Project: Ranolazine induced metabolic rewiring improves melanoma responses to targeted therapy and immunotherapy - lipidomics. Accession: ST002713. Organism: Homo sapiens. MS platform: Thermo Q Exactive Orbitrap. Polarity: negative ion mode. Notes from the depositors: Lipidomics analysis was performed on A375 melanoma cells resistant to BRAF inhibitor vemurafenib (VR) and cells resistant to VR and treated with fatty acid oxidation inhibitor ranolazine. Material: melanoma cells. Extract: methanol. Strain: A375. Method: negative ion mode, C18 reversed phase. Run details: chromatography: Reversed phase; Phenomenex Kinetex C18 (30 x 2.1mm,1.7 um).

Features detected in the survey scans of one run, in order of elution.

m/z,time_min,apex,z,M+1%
190.098,0.77,3.5e4,-,-
151.087,0.77,3.5e4,-,-
181.097,0.77,3.1e4,-,-
217.108,0.77,2.8e4,-,-
179.082,0.77,2.7e4,-,-
195.113,0.77,2.6e4,-,-
197.093,0.77,2.5e4,-,-
165.066,0.77,2.5e4,-,-
206.093,0.77,2.4e4,-,-
157.097,0.77,2.4e4,-,-
145.049,0.77,2.2e4,-,-
203.093,0.77,2.0e4,-,-
188.082,0.77,2.0e4,-,-
220.109,0.77,1.9e4,-,-
716.278,0.77,1.9e4,-,-
152.071,0.77,1.8e4,-,-
255.135,0.77,1.8e4,-,-
182.093,0.77,1.7e4,-,-
223.145,0.77,1.6e4,-,-
134.035,0.77,1.6e4,-,-
183.077,0.77,1.6e4,-,-
170.081,0.77,1.5e4,-,-
239.067,0.77,1.5e4,-,-
228.160,0.77,1.3e4,-,-
146.081,0.77,1.3e4,-,-
191.082,0.77,1.3e4,-,-
157.061,0.77,1.3e4,-,-
131.035,0.77,1.3e4,-,-
359.172,0.77,1.2e4,-,-
225.124,0.77,1.2e4,-,-
185.092,0.77,1.2e4,-,-
249.171,0.77,1.2e4,-,-
224.028,0.77,1.2e4,-,-
187.061,0.77,1.2e4,-,-
175.087,0.77,1.1e4,-,-
253.144,0.77,1.1e4,-,-
139.050,0.77,1.1e4,-,-
228.168,0.77,1.1e4,-,-
277.130,0.77,8.7e3,-,-
212.104,0.78,2.4e4,-,-
